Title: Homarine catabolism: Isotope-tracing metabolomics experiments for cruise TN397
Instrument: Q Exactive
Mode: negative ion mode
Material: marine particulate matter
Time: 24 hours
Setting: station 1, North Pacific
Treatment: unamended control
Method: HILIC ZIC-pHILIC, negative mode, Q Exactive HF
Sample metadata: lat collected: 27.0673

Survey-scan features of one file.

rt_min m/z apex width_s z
22.09 213.0889 4.4e4 13 -
22.12 61.0359 7.5e4 25 -
22.14 66.0166 4.7e4 14 -
22.15 61.0175 3.7e5 13 -
22.15 99.0553 5.5e4 22 -
22.17 167.0569 4.3e4 13 -
22.20 114.0551 3.9e4 11 -
22.22 103.0390 6.0e4 16 -
22.22 219.0886 4.7e4 17 -
22.22 164.0653 3.9e4 12 -
22.25 153.0662 4.0e4 22 -
22.26 93.0195 5.3e4 18 -
22.28 102.9876 4.2e4 8 -
22.30 203.0572 4.5e4 62 -
22.30 88.9870 4.4e4 20 -
22.30 121.0591 3.9e4 21 -
22.31 61.0091 1.2e5 9 -
22.31 188.0938 3.9e4 14 -
22.33 213.0739 6.3e4 8 -
22.33 190.9184 5.4e4 7 -
22.33 283.2646 5.1e4 18 -
22.33 102.0186 4.8e4 64 -
22.33 207.9531 4.3e4 40 -
22.34 61.0367 8.0e4 12 -
22.34 228.0700 5.1e4 24 -
22.34 122.0714 4.8e4 20 -
22.34 225.0892 4.8e4 41 -
22.36 61.0033 7.9e4 18 -
22.36 115.0058 4.8e4 42 -
22.37 61.0088 1.0e5 9 -
22.37 61.0431 5.3e4 17 -
22.37 93.0196 5.3e4 24 -
22.37 80.0243 4.4e4 13 -
22.39 101.0598 1.7e5 66 -
22.40 143.1070 1.5e5 133 -
22.44 61.0270 8.6e4 25 -
22.45 256.9469 5.3e4 35 -
22.45 83.9931 4.8e4 14 -
22.47 218.0682 5.0e4 17 -
22.47 84.0444 4.7e4 51 -
22.50 61.0367 6.4e4 8 -
22.53 61.0272 8.3e4 15 -
22.56 88.9869 5.0e4 24 -
22.56 88.0393 4.7e4 23 -
22.56 83.0321 4.7e4 10 -
22.58 61.0019 1.6e5 4 -
22.59 101.0597 1.8e5 18 -
22.59 88.0029 1.3e5 20 -
22.59 117.0197 1.1e5 23 -
22.59 108.0386 1.1e5 20 -
22.59 114.0551 4.5e4 5 -
22.59 205.1595 4.4e4 12 -
22.59 230.1049 4.2e4 22 -
22.59 144.9746 4.1e4 45 -
22.61 162.0779 6.3e4 103 -
22.61 158.0716 5.2e4 21 -
22.61 131.0435 4.9e4 18 -
22.61 111.0383 4.6e4 10 -
22.62 226.0735 5.0e4 14 -
22.64 107.0370 8.9e4 7 -
22.68 169.0514 5.4e4 18 -
22.68 192.0775 5.0e4 8 -
22.70 184.0624 9.9e4 14 -
22.72 176.0824 6.2e4 33 -
22.73 61.9982 1.1e5 48 -
22.73 143.0453 3.9e4 12 -
22.75 84.0444 5.8e4 28 -
22.75 69.0163 5.8e4 21 -
22.75 80.0243 4.8e4 17 -
22.75 136.0143 4.6e4 16 -
22.75 220.0837 4.5e4 17 -
22.76 168.0772 5.1e4 52 -
22.76 230.0685 4.7e4 9 -
22.76 213.0890 4.3e4 8 -
22.78 143.1069 1.5e5 22 -
22.79 61.0174 4.0e5 16 -
22.79 119.0241 2.2e5 8 -
22.79 96.9764 5.5e4 48 -
22.86 91.0210 1.9e5 66 -
22.86 167.0569 5.0e4 37 -
22.87 61.0366 5.8e4 8 -
22.90 61.0022 1.7e5 7 -
22.90 61.0358 1.0e5 31 -
22.90 68.0243 6.6e4 52 -
22.92 132.9834 4.5e5 129 -
22.92 117.0196 1.4e5 8 -
22.93 93.0196 9.2e4 16 -
22.93 157.0114 6.2e4 32 -
22.93 61.0431 4.7e4 21 -
22.93 214.0788 4.3e4 10 -
22.95 208.9497 5.6e4 110 -
22.95 227.0579 4.5e4 33 -
22.97 133.0510 4.2e5 129 -
22.97 96.0556 2.3e5 57 -
22.97 135.0302 1.7e5 11 -
22.97 143.0355 7.4e4 26 -
22.97 230.1049 5.9e4 13 -
22.97 192.0776 5.6e4 16 -
22.97 148.0621 5.3e4 66 -
22.97 230.0683 5.1e4 11 -
22.97 231.0885 4.2e4 6 -
22.97 103.0291 4.1e4 20 -
22.97 119.0435 4.0e4 11 -
22.98 99.0553 5.3e4 10 -
22.98 121.0591 5.1e4 30 -
22.98 181.0726 4.9e4 14 -
23.01 206.0681 8.1e4 24 -
23.01 121.0034 5.9e4 11 -
23.01 146.0464 5.9e4 17 -
23.01 149.0827 4.9e4 8 -
23.01 139.0617 4.3e4 17 -
23.01 176.0654 4.2e4 20 -
23.03 80.0115 3.9e4 17 -
23.04 61.0269 7.4e4 21 -
23.04 188.9541 5.0e4 35 -
23.06 100.0393 1.8e5 94 -
23.06 137.0711 4.7e4 21 -
23.06 93.0003 4.4e4 28 -
23.06 115.0053 3.9e4 18 -
23.07 221.0678 5.4e4 18 -
23.07 178.0730 4.1e4 7 -
23.09 117.0196 1.5e5 7 -
23.09 126.0299 1.1e5 20 -
23.12 271.9009 4.6e4 8 -
23.14 207.9530 6.0e4 23 -
23.18 101.0233 1.7e5 62 -
23.18 61.0089 1.1e5 6 -
23.18 200.0575 8.6e4 18 -
23.20 106.0160 5.6e4 26 -
23.20 190.9183 4.4e4 15 -
23.21 117.0199 1.4e5 11 -
23.23 100.0393 1.8e5 4 -
23.23 160.0622 1.1e5 37 -
23.23 118.0037 7.4e4 29 -
23.23 199.0622 6.9e4 68 -
23.23 176.0825 6.7e4 35 -
23.23 178.0730 6.6e4 5 -
23.23 220.0838 5.9e4 7 -
23.23 96.0274 5.9e4 19 -
23.23 207.0522 5.5e4 7 -
23.23 142.0613 5.4e4 7 -
23.23 241.0843 5.4e4 13 -
23.26 107.0369 8.3e4 7 -
23.28 133.9843 1.7e5 91 -
23.28 100.0393 1.5e5 5 -
23.28 159.0305 1.2e5 23 -
23.28 61.0086 1.1e5 7 -
23.28 170.0565 6.4e4 32 -
23.28 158.0716 6.2e4 25 -
23.28 195.0521 5.1e4 10 -
23.29 126.0299 1.3e5 7 -
23.34 61.0175 3.7e5 6 -
23.34 121.0034 5.4e4 22 -
23.34 128.0093 4.2e4 37 -
23.35 79.0290 1.6e5 33 -
23.35 151.0618 1.5e5 55 -
23.35 222.9298 8.7e4 9 -
23.35 228.0700 6.1e4 40 -
23.35 230.0683 5.8e4 10 -
23.35 84.0444 5.8e4 10 -
23.35 155.0356 5.3e4 81 -
23.35 229.0843 5.0e4 20 -
23.35 139.0617 4.2e4 17 -
23.37 61.0031 8.1e4 10 -
23.37 192.9720 7.4e4 20 -
23.37 122.0714 6.0e4 21 -
23.37 176.0654 5.4e4 23 -
23.37 137.0711 5.1e4 12 -
23.37 122.0432 4.8e4 10 -
23.39 214.0800 4.8e4 16 -
23.40 116.0244 3.1e5 96 -
23.40 89.0134 2.7e5 84 -
23.40 201.0780 1.2e5 34 -
23.40 174.0667 1.1e5 89 -
23.40 185.0464 7.2e4 39 -
23.40 226.0735 5.6e4 19 -
23.40 83.0002 4.8e4 8 -
23.42 188.0462 5.8e4 30 -
23.42 145.0400 4.8e4 5 -
23.43 117.0198 2.2e5 12 -
23.43 87.0270 5.7e4 9 -
23.43 123.0667 5.3e4 15 -
23.45 110.0237 2.1e5 38 -
23.45 94.0400 1.2e5 65 -
23.45 189.0414 6.7e4 40 -
23.45 170.0466 4.8e4 20 -
23.47 125.0712 7.2e4 13 -
23.47 241.0846 4.3e4 11 -
23.48 77.0134 6.6e4 25 -
23.50 61.0270 9.0e4 36 -
23.50 144.0195 5.7e4 31 -
23.50 164.0571 4.7e4 70 -
23.50 206.0572 4.5e4 14 -
23.50 127.0391 4.4e4 14 -
23.51 61.0367 7.7e4 12 -
23.51 221.0679 5.6e4 21 -
23.51 132.0388 4.9e4 16 -
23.51 82.0162 4.0e4 20 -
23.53 96.9764 5.0e4 42 -
23.53 228.0700 4.9e4 12 -
